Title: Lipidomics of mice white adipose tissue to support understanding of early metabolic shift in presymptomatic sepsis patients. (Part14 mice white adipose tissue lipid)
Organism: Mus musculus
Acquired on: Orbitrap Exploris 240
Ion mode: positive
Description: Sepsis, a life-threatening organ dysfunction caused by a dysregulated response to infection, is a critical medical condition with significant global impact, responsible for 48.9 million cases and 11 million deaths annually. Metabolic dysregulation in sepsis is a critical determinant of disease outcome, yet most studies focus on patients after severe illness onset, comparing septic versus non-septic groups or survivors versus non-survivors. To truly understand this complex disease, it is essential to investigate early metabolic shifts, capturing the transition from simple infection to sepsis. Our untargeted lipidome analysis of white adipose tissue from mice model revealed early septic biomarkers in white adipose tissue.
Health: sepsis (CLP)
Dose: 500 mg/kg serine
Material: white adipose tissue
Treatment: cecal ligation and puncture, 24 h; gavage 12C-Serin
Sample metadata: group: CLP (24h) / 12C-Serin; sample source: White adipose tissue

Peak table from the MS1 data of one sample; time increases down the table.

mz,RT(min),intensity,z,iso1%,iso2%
429.088,13.63,1.1e6,-,-,-
286.836,13.63,1.1e6,-,-,-
286.586,13.63,1.1e6,-,-,-
227.452,13.63,8.9e5,-,-,-
1160.342,13.63,8.9e5,-,-,-
765.577,13.63,8.1e5,-,-,-
308.026,13.63,7.4e5,-,-,-
285.010,13.64,1.7e6,-,-,-
287.077,13.64,1.0e6,-,-,-
735.632,13.65,1.5e6,-,-,-
673.481,13.65,1.3e6,-,-,-
780.589,13.65,1.0e6,-,-,-
225.043,13.65,6.8e5,-,-,-
699.496,13.66,2.8e6,-,-,-
657.507,13.66,2.8e6,1,42,-
694.599,13.66,1.2e6,-,-,-
953.302,13.66,1.0e6,1,92,-
1199.218,13.66,9.0e5,-,-,-
708.612,13.66,8.4e5,-,-,-
819.193,13.66,8.2e5,-,-,-
983.327,13.66,8.0e5,-,-,-
980.333,13.67,1.5e6,1,98,-
817.193,13.67,1.1e6,-,-,-
929.271,13.67,9.7e5,-,-,-
812.614,13.67,8.1e5,-,-,-
1000.288,13.67,6.3e5,-,-,-
1142.209,13.67,4.4e5,-,-,-
734.629,13.68,2.4e6,-,-,-
693.564,13.68,1.6e6,1,47,-
1163.283,13.68,1.3e6,1,84,62
1178.285,13.68,1.2e6,1,47,-
1118.227,13.68,9.6e5,1,86,89
1177.289,13.68,8.3e5,-,-,-
688.609,13.68,8.3e5,-,-,-
1298.341,13.68,7.0e5,-,-,-
1252.029,13.68,5.2e5,1,70,-
1175.284,13.68,4.8e5,-,-,-
1025.362,13.68,4.7e5,-,-,-
1176.980,13.68,4.4e5,-,-,-
1162.282,13.70,1.1e6,-,-,-
628.588,13.70,7.8e5,-,-,-
659.484,13.70,7.0e5,-,-,-
653.467,13.70,5.2e5,-,-,-
684.203,13.70,4.8e5,-,-,-
569.515,13.70,4.7e5,1,38,-
682.486,13.70,4.2e5,-,-,-
721.454,13.70,3.6e5,-,-,-
1133.274,13.71,2.2e6,-,-,-
708.512,13.71,2.1e6,1,50,-
720.614,13.71,2.0e6,1,48,-
1132.274,13.71,1.9e6,-,-,-
684.240,13.71,1.7e6,1,70,50
707.602,13.71,1.2e6,-,-,-
1115.317,13.71,3.8e5,-,-,-
1222.249,13.71,2.7e5,-,-,-
1348.237,13.71,2.2e5,-,-,-
816.648,13.72,8.0e5,1,56,-
548.504,13.72,4.9e5,-,-,-
910.276,13.72,4.8e5,-,-,-
1415.223,13.72,4.5e5,1,121,-
826.676,13.72,3.8e5,-,-,-
1268.250,13.72,3.7e5,1,100,-
1428.237,13.72,3.0e5,-,-,-
283.175,13.72,2.6e5,-,-,-
1324.317,13.72,2.3e5,-,-,-
1386.193,13.73,2.8e6,1,127,-
1442.256,13.73,2.2e6,1,135,-
665.461,13.73,5.3e5,-,-,-
1429.240,13.73,4.5e5,1,95,78
526.431,13.74,3.2e5,-,-,-
1114.353,13.74,2.9e5,-,-,-
698.593,13.74,2.2e5,-,-,-
654.603,13.75,2.7e6,1,42,-
595.530,13.75,1.8e6,1,47,-
313.274,13.75,1.6e6,1,19,-
641.591,13.75,1.2e6,-,-,-
668.616,13.75,7.9e5,1,49,-
679.482,13.75,7.8e5,-,-,-
800.662,13.75,7.5e5,1,51,-
1341.335,13.75,5.5e5,-,-,-
1340.335,13.75,4.1e5,-,-,-
1228.009,13.75,4.0e5,-,-,-
747.469,13.75,3.5e5,-,-,-
822.643,13.75,3.1e5,-,-,-
512.416,13.75,2.9e5,-,-,-
951.324,13.76,1.4e6,-,-,-
950.323,13.76,1.2e6,-,-,-
1286.271,13.76,9.2e5,-,-,-
1324.174,13.76,9.1e5,1,123,110
685.498,13.76,8.7e5,1,47,-
979.354,13.76,8.6e5,-,-,-
964.337,13.76,7.8e5,1,86,-
1304.055,13.76,7.5e5,1,105,-
978.353,13.76,7.2e5,-,-,-
675.471,13.76,3.3e5,-,-,-
1174.287,13.76,3.1e5,-,-,-
1311.256,13.76,2.1e5,-,-,-
667.527,13.77,2.6e6,1,50,-
1338.188,13.77,6.3e5,1,117,-
683.499,13.77,5.8e5,-,-,-
908.278,13.77,5.8e5,-,-,-
963.318,13.77,3.4e5,-,-,-
1206.297,13.77,3.1e5,-,-,-
1265.343,13.77,2.9e5,-,-,-
911.273,13.77,2.7e5,-,-,-
1238.050,13.78,2.6e6,1,88,42
1447.160,13.78,1.0e6,1,109,110
1208.285,13.78,6.8e5,1,91,66
554.176,13.78,3.1e5,-,-,-
496.421,13.78,2.5e5,-,-,-
566.570,13.78,2.4e5,-,-,-
558.421,13.78,2.2e5,-,-,-
1267.343,13.78,2.1e5,-,-,-
737.503,13.78,2.1e5,-,-,-
952.301,13.79,2.7e6,1,88,76
889.233,13.79,1.5e6,1,89,93
1133.274,13.79,1.3e6,-,-,-
653.571,13.79,7.1e5,1,45,-
946.200,13.79,6.6e5,1,86,-
945.200,13.79,6.5e5,-,-,-
931.220,13.79,6.4e5,1,63,-
930.224,13.79,6.3e5,-,-,-
909.279,13.79,5.8e5,-,-,-
769.597,13.79,5.1e5,1,71,-
716.641,13.79,5.1e5,-,-,-
1346.238,13.79,4.3e5,-,-,-
1023.218,13.79,4.2e5,1,58,-
1331.080,13.79,3.9e5,-,-,-
744.671,13.79,3.7e5,-,-,-
730.656,13.79,3.6e5,-,-,-
610.184,13.79,3.2e5,-,-,-
596.223,13.79,2.3e5,-,-,-
688.610,13.80,2.6e6,1,54,-
621.545,13.80,2.5e6,1,44,-
694.634,13.80,1.1e6,1,46,29
764.639,13.80,9.5e5,1,45,-
711.513,13.80,7.9e5,1,67,-
1446.158,13.80,6.6e5,-,-,-
817.193,13.80,5.7e5,1,81,66
701.486,13.80,4.7e5,-,-,-
773.485,13.80,4.4e5,-,-,-
628.195,13.80,3.8e5,-,-,-
1401.303,13.80,3.8e5,1,84,72
964.780,13.80,3.8e5,1,70,-
1001.288,13.80,3.6e5,-,-,-
1269.209,13.80,3.6e5,-,-,-
728.502,13.80,3.1e5,-,-,-
828.672,13.80,2.6e5,-,-,-
820.702,13.80,2.5e5,-,-,-
1353.408,13.80,2.5e5,-,-,-
785.571,13.80,2.3e5,-,-,-
1192.234,13.80,2.1e5,-,-,-
1114.314,13.81,1.0e6,1,76,90
705.499,13.81,8.1e5,1,59,23
1222.330,13.81,3.7e5,-,-,-
933.741,13.81,3.6e5,1,57,-
1305.974,13.81,3.0e5,1,93,-
611.628,13.81,2.2e5,-,-,-
1058.255,13.83,2.4e6,1,92,92
1223.329,13.83,5.0e5,-,-,-
1325.317,13.83,3.5e5,-,-,-
240.096,13.83,3.4e5,-,-,-
1344.239,13.83,2.7e5,-,-,-
795.611,13.84,6.4e5,1,69,-
848.721,13.84,4.8e5,-,-,-
832.702,13.84,2.7e5,-,-,-
1428.227,13.85,4.6e5,1,88,77
846.717,13.85,3.2e5,-,-,-
703.214,13.85,2.6e5,1,65,-
786.660,13.85,2.5e5,-,-,-
1370.362,13.85,2.2e5,-,-,-
1086.160,13.86,2.8e6,1,100,99
1204.240,13.86,1.4e6,1,103,96
1218.255,13.86,1.1e6,1,120,-
790.658,13.86,1.1e6,1,52,-
594.582,13.86,1.0e6,1,39,-
1142.220,13.86,9.3e5,1,93,98
730.598,13.86,7.0e5,1,46,-
1372.163,13.86,5.5e5,1,69,-
686.440,13.86,5.1e5,-,-,-
616.564,13.86,5.1e5,-,-,-
576.572,13.86,4.0e5,-,-,-
811.586,13.86,3.7e5,-,-,-
1370.164,13.86,3.7e5,-,-,-
1197.138,13.86,3.2e5,1,103,98
1140.734,13.86,3.1e5,-,-,-
752.562,13.86,2.6e5,-,-,-
735.553,13.86,2.5e5,-,-,-
1279.224,13.87,2.3e6,1,117,74
1264.206,13.87,2.2e6,1,118,101
1242.176,13.87,2.0e6,1,44,-
1278.223,13.87,1.7e6,-,-,-
1258.107,13.87,9.4e5,1,105,84
816.703,13.87,8.5e5,1,29,-
1257.107,13.87,6.9e5,-,-,-
1270.264,13.87,6.5e5,1,62,28
1117.328,13.87,6.1e5,-,-,-
1160.362,13.87,5.2e5,1,71,39
1040.251,13.87,4.8e5,1,70,-
1158.363,13.87,4.6e5,-,-,-
810.680,13.87,4.3e5,1,62,-
1244.132,13.87,3.5e5,-,-,-
1105.317,13.87,3.0e5,-,-,-
1043.227,13.87,2.8e5,-,-,-
1203.227,13.87,2.8e5,-,-,-
667.671,13.87,2.6e5,-,-,-
1263.191,13.87,2.6e5,-,-,-
484.384,13.87,2.3e5,-,-,-
1289.268,13.87,2.3e5,-,-,-
1267.266,13.88,8.8e5,-,-,-
578.587,13.88,4.7e5,-,-,-
224.128,13.88,3.1e5,-,-,-
848.514,13.88,2.3e5,-,-,-
1121.229,13.88,2.1e5,-,-,-
1445.383,13.89,1.9e6,1,96,86
1444.381,13.89,1.1e6,-,-,-
692.583,13.89,1.0e6,1,33,-
709.513,13.89,8.1e5,-,-,-
1323.327,13.89,4.7e5,-,-,-
697.539,13.89,3.7e5,-,-,-
341.305,13.89,2.8e5,-,-,-
1322.329,13.89,2.8e5,-,-,-
337.274,13.89,2.2e5,-,-,-
804.489,13.89,2.1e5,-,-,-
922.770,13.89,2.1e5,-,-,-
1083.256,13.90,2.1e6,1,97,52
1082.255,13.90,1.9e6,-,-,-
685.517,13.90,1.7e6,1,52,-
789.684,13.90,7.2e5,-,-,-
1054.221,13.90,7.0e5,1,91,85
706.634,13.90,6.2e5,1,40,-
692.619,13.90,5.9e5,-,-,-
1068.240,13.90,4.7e5,1,101,84
610.624,13.90,4.5e5,-,-,-
784.666,13.90,4.1e5,-,-,-
1209.277,13.90,3.4e5,-,-,-
304.300,13.90,3.1e5,-,-,-
1326.317,13.90,3.0e5,1,71,-
629.553,13.90,2.9e5,-,-,-
713.512,13.90,2.8e5,-,-,-
748.645,13.90,2.7e5,-,-,-
720.613,13.90,2.7e5,-,-,-
1344.332,13.90,2.6e5,-,-,-
1211.271,13.90,2.3e5,-,-,-
806.647,13.90,2.1e5,-,-,-
698.255,13.91,1.8e6,-,-,-
668.594,13.92,2.0e6,-,-,-
699.256,13.92,1.3e6,1,69,-
719.703,13.92,1.2e6,-,-,-
701.409,13.92,5.2e5,-,-,-
685.436,13.94,1.4e6,-,-,-
1342.335,13.94,7.9e5,-,-,-
355.070,13.95,2.1e6,-,-,-
299.062,13.95,1.9e6,-,-,-
620.598,13.95,1.5e6,-,-,-
1118.332,13.95,1.1e6,-,-,-
268.978,13.95,1.0e6,-,-,-
750.558,13.95,9.4e5,1,42,-
1236.358,13.95,8.5e5,-,-,-
666.565,13.95,7.8e5,-,-,-
1284.275,13.95,6.2e5,-,-,-
396.332,13.95,4.2e5,-,-,-
203.086,13.96,2.5e6,-,-,-
1116.244,13.96,2.3e6,-,-,-
1247.355,13.96,2.2e6,-,-,-
1186.308,13.96,2.1e6,1,99,-
359.028,13.96,2.1e6,-,-,-
1386.290,13.96,1.9e6,-,-,-
1206.326,13.96,1.7e6,1,84,-
1172.304,13.96,1.6e6,1,113,-
1310.195,13.96,1.6e6,1,106,90
285.010,13.96,1.4e6,-,-,-
1371.267,13.96,1.1e6,-,-,-
1367.257,13.96,1.0e6,1,127,102
642.580,13.96,1.0e6,-,-,-
1142.207,13.96,9.5e5,-,-,-
305.591,13.96,9.4e5,-,-,-
305.091,13.96,8.9e5,-,-,-
305.342,13.96,8.6e5,-,-,-
227.450,13.96,7.4e5,-,-,-
438.379,13.96,7.0e5,-,-,-
225.043,13.96,7.0e5,-,-,-
305.841,13.96,6.2e5,-,-,-
702.214,13.96,5.4e5,-,-,-
468.390,13.96,5.4e5,-,-,-
537.535,13.96,4.5e5,-,-,-
823.666,13.97,1.0e6,-,-,-
621.601,13.97,1.0e6,-,-,-
1205.323,13.97,1.0e6,-,-,-
1162.285,13.97,8.2e5,1,84,109
1140.209,13.97,7.1e5,1,102,-
1388.287,13.97,6.7e5,-,-,-
1287.271,13.97,6.4e5,-,-,-
1234.360,13.97,5.9e5,-,-,-
1371.365,13.97,5.9e5,-,-,-
1185.310,13.98,1.6e6,-,-,-
1385.289,13.99,2.8e6,-,-,-
1382.289,13.99,2.4e6,-,-,-
999.290,13.99,1.1e6,1,69,38
1081.362,13.99,1.1e6,-,-,-
1332.224,13.99,9.5e5,1,50,-
1285.273,13.99,7.7e5,-,-,-
224.128,13.99,3.6e5,-,-,-
738.549,14.00,2.9e6,-,-,-
1082.376,14.00,2.3e6,1,92,76
718.598,14.00,1.8e6,1,53,-
818.226,14.00,1.8e6,-,-,-
819.225,14.00,1.7e6,1,73,37
740.656,14.00,1.2e6,1,48,-
1446.257,14.00,1.2e6,-,-,-
965.250,14.00,1.0e6,-,-,-
762.637,14.00,9.0e5,-,-,-
937.307,14.00,8.4e5,-,-,-
1280.221,14.00,8.4e5,1,57,-
963.251,14.00,7.7e5,-,-,-
982.295,14.00,7.1e5,1,74,-
1298.234,14.00,6.8e5,-,-,-
765.578,14.00,5.7e5,-,-,-
684.203,14.00,4.3e5,-,-,-
1114.342,14.01,2.7e6,1,79,52
1112.339,14.01,2.4e6,1,99,-
1323.323,14.01,1.2e6,-,-,-
1325.322,14.01,1.1e6,-,-,-
998.290,14.01,8.1e5,-,-,-
1327.318,14.01,6.0e5,-,-,-
1288.271,14.01,4.0e5,-,-,-
1253.224,14.01,3.7e5,-,-,-
360.029,14.01,3.3e5,-,-,-
220.935,14.01,2.2e5,-,-,-
564.644,14.02,2.6e6,1,41,-
1392.189,14.02,6.0e5,-,-,-
966.316,14.03,5.1e5,1,90,88
1340.336,14.03,3.1e5,-,-,-
701.409,14.05,5.5e5,-,-,-
1202.226,14.05,4.9e5,1,94,-
814.679,14.05,3.5e5,-,-,-
361.366,14.05,3.0e5,-,-,-
1218.256,14.06,2.3e6,1,105,110
1140.734,14.06,2.0e6,1,78,37
1222.257,14.06,1.2e6,1,48,-
1102.317,14.06,1.1e6,1,87,95
1081.237,14.06,1.0e6,1,58,31
1067.645,14.06,8.0e5,1,75,39
1198.139,14.06,5.9e5,1,110,77
1079.237,14.06,5.4e5,-,-,-
1197.140,14.06,4.8e5,-,-,-
1039.250,14.06,3.2e5,-,-,-
1217.237,14.06,2.9e5,-,-,-
1084.669,14.06,2.9e5,1,76,-
631.527,14.06,2.9e5,-,-,-
951.199,14.06,2.7e5,-,-,-
636.556,14.06,2.3e5,-,-,-
626.572,14.06,2.2e5,-,-,-
985.236,14.06,2.2e5,-,-,-
1208.295,14.07,1.1e6,1,99,-
1117.334,14.07,1.1e6,-,-,-
1095.216,14.07,7.8e5,1,94,106
1160.185,14.07,5.7e5,1,94,51
1119.333,14.07,5.6e5,1,54,-
1372.361,14.07,4.8e5,-,-,-
1159.186,14.07,4.1e5,-,-,-
831.695,14.07,3.3e5,1,78,-
1374.360,14.07,2.8e5,-,-,-
949.200,14.07,2.7e5,-,-,-
685.204,14.07,2.4e5,-,-,-
593.598,14.08,1.4e6,1,47,-
686.440,14.08,6.7e5,1,40,-
628.551,14.08,4.6e5,-,-,-
615.580,14.08,3.8e5,-,-,-
1136.344,14.08,3.7e5,-,-,-
569.433,14.08,2.4e5,-,-,-
730.598,14.08,2.2e5,-,-,-
654.567,14.09,2.2e6,1,50,15
666.687,14.09,1.5e6,1,47,10
659.522,14.09,9.1e5,1,48,-
966.226,14.09,7.8e5,1,92,94
710.629,14.09,7.0e5,1,52,-
675.496,14.09,5.0e5,-,-,-
696.614,14.09,4.2e5,1,43,-
652.672,14.09,2.7e5,-,-,-
652.588,14.10,4.3e5,-,-,-
657.543,14.10,3.0e5,-,-,-
1140.169,14.12,2.3e5,-,-,-
226.952,14.12,2.3e5,-,-,-
860.733,14.12,2.2e5,-,-,-
496.421,14.12,2.1e5,-,-,-
1145.274,14.13,2.4e6,1,86,55
1144.273,14.13,1.9e6,-,-,-
1158.288,14.13,1.5e6,1,107,-
1190.310,14.13,1.2e6,-,-,-
1138.175,14.13,5.1e5,-,-,-
739.553,14.13,5.1e5,-,-,-
1250.226,14.13,4.9e5,1,112,-
1137.172,14.13,4.0e5,-,-,-
1143.261,14.13,3.9e5,-,-,-
1298.352,14.13,3.5e5,-,-,-
1157.271,14.13,3.2e5,-,-,-
1142.201,14.13,2.8e5,-,-,-
876.268,14.13,2.8e5,-,-,-
1010.251,14.13,2.6e5,-,-,-
